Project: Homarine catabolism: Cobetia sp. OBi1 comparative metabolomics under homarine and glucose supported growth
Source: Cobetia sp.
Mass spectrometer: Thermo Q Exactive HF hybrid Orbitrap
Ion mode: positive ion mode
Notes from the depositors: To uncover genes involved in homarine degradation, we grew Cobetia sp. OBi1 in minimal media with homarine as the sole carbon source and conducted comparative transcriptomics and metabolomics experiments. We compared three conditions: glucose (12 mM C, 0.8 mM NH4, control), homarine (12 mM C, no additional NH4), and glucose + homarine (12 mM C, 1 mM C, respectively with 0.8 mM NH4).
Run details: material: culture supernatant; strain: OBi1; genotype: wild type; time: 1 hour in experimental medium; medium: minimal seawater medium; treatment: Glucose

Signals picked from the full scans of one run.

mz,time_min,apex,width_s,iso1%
190.050,7.48,1.4e6,24,12
88.076,7.48,9.5e5,290,-
190.108,7.48,8.6e5,89,9
70.066,7.56,2.5e5,10,-
157.061,7.58,2.9e5,14,-
230.049,7.59,2.6e5,16,-
208.116,7.61,4.2e5,13,-
191.090,7.61,3.8e5,14,9
139.051,7.67,7.1e5,13,8
112.040,7.67,3.1e5,11,-
139.123,7.67,2.6e5,44,-
86.061,7.68,2.8e5,44,-
70.066,7.68,2.3e5,6,-
171.113,7.74,9.8e5,300,-
124.087,7.74,4.6e5,85,8
139.143,7.74,4.1e5,18,6
61.041,7.78,3.7e5,19,-
70.066,7.79,2.2e5,35,-
140.035,7.82,5.8e5,15,7
72.082,7.91,3.0e5,6,-
106.087,7.93,1.9e5,6,-
111.067,7.96,2.0e5,145,-
138.055,8.01,1.3e6,52,-
72.082,8.01,3.2e5,8,-
95.069,8.01,2.5e5,13,-
111.092,8.02,3.8e5,49,-
81.046,8.05,3.0e5,16,6
159.077,8.07,5.5e5,17,7
141.066,8.08,5.2e5,17,-
127.051,8.10,1.6e6,12,6
72.082,8.19,3.2e5,29,-
113.035,8.19,2.0e5,6,-
95.025,8.24,2.9e5,18,-
113.035,8.24,2.4e5,6,-
111.056,8.25,2.0e5,18,-
144.077,8.31,3.8e5,95,6
283.070,8.31,2.2e5,82,-
126.137,8.33,2.0e6,15,5
80.132,8.33,7.2e5,14,4
61.041,8.33,4.4e5,35,-
237.936,8.33,2.6e5,12,10
155.054,8.34,1.2e7,16,4
177.036,8.34,5.8e5,17,-
200.112,8.34,3.7e5,15,8
154.057,8.36,2.5e5,15,-
112.062,8.37,2.0e5,10,-
139.123,8.39,2.4e5,21,-
213.099,8.40,3.3e5,201,-
61.041,8.44,4.5e5,14,-
177.055,8.44,3.1e5,824,-
130.159,8.45,4.5e5,20,-
112.040,8.54,2.7e6,11,5
234.078,8.65,3.5e5,193,-
122.082,8.67,3.6e6,18,4
360.181,8.67,3.0e5,19,18
118.087,8.73,1.8e5,60,-
61.041,8.85,3.9e5,17,-
71.061,8.85,2.0e5,134,-
213.060,8.88,2.3e5,16,-
224.129,8.88,1.8e5,15,-
139.123,8.91,2.2e5,94,-
106.087,8.93,1.9e5,21,-
61.041,8.94,3.9e5,23,-
169.072,8.99,4.6e6,14,6
407.172,8.99,1.7e5,14,16
191.054,9.01,6.5e5,13,7
152.046,9.02,5.0e5,14,6
116.071,9.02,3.9e5,16,6
100.076,9.04,2.6e5,26,8
123.115,9.05,7.5e6,14,6
122.109,9.05,1.8e6,14,-
121.102,9.05,4.7e5,11,-
361.214,9.05,2.2e5,16,19
373.096,9.05,1.6e5,11,-
77.110,9.07,5.9e5,14,6
194.118,9.07,3.5e5,41,13
106.087,9.07,2.0e5,13,-
202.108,9.14,3.6e5,16,10
144.066,9.19,2.8e5,14,8
161.092,9.22,1.3e6,14,7
143.068,9.24,2.3e5,11,-
255.102,9.34,2.8e5,144,-
130.159,9.42,4.9e5,239,-
100.076,9.42,2.7e5,9,8
61.041,9.43,4.2e5,17,-
71.061,9.45,2.2e5,83,-
105.075,9.46,1.7e5,199,-
143.082,9.48,8.8e7,14,7
97.077,9.48,1.2e6,15,6
144.079,9.48,6.1e5,12,7
60.065,9.48,3.8e5,6,-
60.045,9.48,3.0e5,56,-
139.988,9.48,2.5e5,125,-
201.135,9.49,2.1e5,13,-
104.071,9.51,3.5e6,222,-
86.061,9.51,3.7e5,96,-
451.116,9.51,2.3e5,13,-
207.018,9.53,3.9e5,134,-
209.013,9.53,1.8e5,119,-
89.035,9.57,3.4e5,13,-
86.061,9.59,3.4e5,102,6
193.002,9.59,2.9e5,142,12
61.041,9.61,4.1e5,32,-
124.087,9.61,3.6e5,119,-
178.987,9.62,2.1e5,134,-
106.087,9.65,1.7e6,23,5
113.108,9.79,3.0e5,66,-
130.047,9.82,1.1e6,15,3
107.050,9.85,2.2e5,34,-
120.066,9.89,3.1e5,16,-
61.041,10.13,3.8e5,25,-
60.045,10.15,2.8e5,31,-
60.045,10.29,2.8e5,12,-
156.077,10.43,2.5e5,44,-
111.069,10.45,1.5e6,21,-
157.074,10.51,4.7e6,34,7
123.041,10.53,2.6e5,78,-
60.045,10.56,3.0e5,21,-
124.040,10.56,2.2e5,8,-
61.041,10.57,4.0e5,24,-
124.040,10.60,2.5e5,9,9
123.041,10.62,2.8e5,8,-
93.074,10.71,4.8e6,16,3
90.056,10.71,2.4e5,17,-
161.093,10.73,2.7e5,15,6
144.066,10.73,1.9e5,15,7
72.082,10.76,2.5e5,109,-
100.076,10.80,2.4e5,87,-
147.077,10.83,9.7e5,15,6
130.050,10.83,5.5e5,15,5
114.092,10.87,2.1e5,69,-
62.061,10.94,9.5e5,577,-
431.034,10.96,6.5e5,14,15
60.058,10.96,1.7e5,6,10
353.056,10.97,4.7e6,14,12
375.038,10.97,4.4e5,15,10
60.045,10.97,3.3e5,17,-
453.016,10.97,1.7e5,15,-
71.061,11.02,1.9e5,50,-
159.077,11.04,5.8e6,13,7
61.041,11.04,4.3e5,45,-
100.076,11.05,2.3e5,22,8
106.087,11.07,1.8e5,6,-
123.041,11.08,3.4e5,25,-
217.082,11.13,2.3e5,12,11
106.087,11.13,1.9e5,6,-
60.045,11.14,3.2e5,5,-
84.045,11.22,2.1e5,5,-
71.061,11.22,1.8e5,8,-
106.050,11.25,2.1e5,9,-
114.092,11.25,2.1e5,106,-
106.087,11.32,1.7e5,9,-
60.045,11.36,3.4e5,17,-
71.061,11.36,1.7e5,7,-
60.058,11.36,1.7e5,30,-
148.061,11.38,5.3e6,13,5
130.050,11.38,1.1e6,13,6
84.045,11.38,7.3e5,13,8
102.056,11.38,2.6e5,11,-
100.076,11.44,2.1e5,7,-
90.056,11.46,1.7e5,9,-
60.045,11.49,3.2e5,12,-
86.061,11.54,1.9e5,73,-
124.087,11.55,2.5e5,11,-
346.010,11.58,1.8e5,13,15
365.106,11.60,8.4e5,19,13
71.061,11.61,1.9e5,14,-
124.087,11.63,2.5e5,8,-
134.045,11.68,1.8e5,14,-
100.076,11.69,2.2e5,14,-
100.076,11.76,2.0e5,5,-
71.061,11.77,1.8e5,38,-
100.076,11.82,2.2e5,4,8
122.082,11.88,3.5e5,15,-
60.058,11.88,2.0e5,26,-
124.087,11.91,2.5e5,16,-
100.076,12.06,2.0e5,15,-
173.031,12.07,4.9e5,11,4
122.082,12.12,3.1e5,38,-
124.087,12.20,2.4e5,15,-
124.087,12.28,2.4e5,13,-
60.058,12.28,2.2e5,25,-
128.954,12.28,1.7e5,24,-
371.187,12.41,2.5e5,12,-
393.120,12.41,2.2e5,12,-
377.146,12.42,2.8e6,14,1
372.191,12.42,1.9e6,12,1
376.143,12.44,4.0e5,15,-
60.045,12.44,3.7e5,92,-
60.058,12.45,2.2e5,19,-
112.062,12.64,2.4e5,8,-
100.076,12.64,2.4e5,44,-
72.082,12.64,2.4e5,9,-
122.082,12.75,2.4e5,5,-
60.058,12.75,2.3e5,8,-
124.087,12.78,2.4e5,24,-
130.159,12.78,2.1e5,5,-
141.001,12.83,1.7e5,128,-
122.082,12.85,2.7e5,12,-
124.087,12.91,2.5e5,9,-
